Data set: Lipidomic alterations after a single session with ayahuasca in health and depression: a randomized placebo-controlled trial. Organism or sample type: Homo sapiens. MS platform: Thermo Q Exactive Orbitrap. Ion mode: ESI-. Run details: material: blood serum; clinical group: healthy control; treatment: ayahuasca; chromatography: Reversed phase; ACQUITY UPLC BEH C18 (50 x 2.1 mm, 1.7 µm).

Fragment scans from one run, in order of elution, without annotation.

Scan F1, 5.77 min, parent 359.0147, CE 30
ProductMz = 59.014,60.017,61.988,68.995,87.009,112.986,143.071,174.993,176.930,192.958,194.940,201.025,202.027,202.986,217.003,218.007,232.925,258.932,276.940,277.141,304.964
int = 52.9,2.3,20.9,2.1,3.6,3.1,2.4,18.1,3.9,2.1,3.4,21.2,3.4,12.7,100.0,7.3,12.9,2.1,2.6,2.2,5.7

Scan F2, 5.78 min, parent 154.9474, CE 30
ProductMz = 59.014,60.017,94.980,154.947
int = 100.0,2.1,2.1,36.9

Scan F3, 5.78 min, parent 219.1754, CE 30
ProductMz = 59.014,60.017,61.018,61.988,132.982,174.992,175.996,178.985,217.003,219.175
int = 100.0,11.4,3.1,3.9,2.0,35.3,10.9,7.5,20.3,83.7

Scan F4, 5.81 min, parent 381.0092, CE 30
ProductMz = 59.014,61.988,174.992,217.003,218.006,283.264,284.267,297.152
int = 17.1,25.8,10.5,100.0,8.8,60.3,16.1,2.4

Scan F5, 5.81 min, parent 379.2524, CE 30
ProductMz = 59.014,61.988,84.951,174.992,217.003,226.987,227.987,283.264,284.268
int = 13.5,30.6,2.8,7.5,82.0,3.9,2.6,100.0,21.4

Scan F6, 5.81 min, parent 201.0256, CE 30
ProductMz = 59.014,60.017,157.035,159.015,174.993,199.170,201.025
int = 100.0,2.1,7.4,4.2,5.3,2.9,19.8

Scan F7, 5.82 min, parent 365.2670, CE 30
ProductMz = 59.014,61.988,68.996,112.986,174.993,201.025,202.987,217.003,232.924,274.881,275.880,276.879,283.264,284.268,292.892,292.925,293.891,294.889,304.964,310.903,365.267
int = 21.3,7.7,2.3,10.8,3.1,15.8,9.1,9.1,8.5,30.1,8.2,3.2,100.0,21.2,59.5,2.4,9.8,7.7,4.5,3.1,19.7

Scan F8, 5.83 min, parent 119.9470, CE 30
ProductMz = 59.014,61.988,93.035,118.041,119.947
int = 21.8,100.0,8.5,2.5,2.9

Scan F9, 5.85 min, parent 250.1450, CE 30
ProductMz = 61.988,82.954,163.061,178.050,184.001,232.924,248.080,250.145
int = 3.1,1.4,1.7,1.8,2.3,10.7,4.0,100.0

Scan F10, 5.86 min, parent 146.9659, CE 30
ProductMz = 61.988
int = 100.0

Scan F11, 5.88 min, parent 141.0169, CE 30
ProductMz = 59.014,60.017
int = 100.0,2.6

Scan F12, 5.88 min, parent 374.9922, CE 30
ProductMz = 59.014,61.988,174.992,217.003,218.006,226.986,274.881,292.892,314.873,374.992
int = 29.7,11.8,17.5,100.0,6.6,3.4,4.5,3.4,5.5,2.4
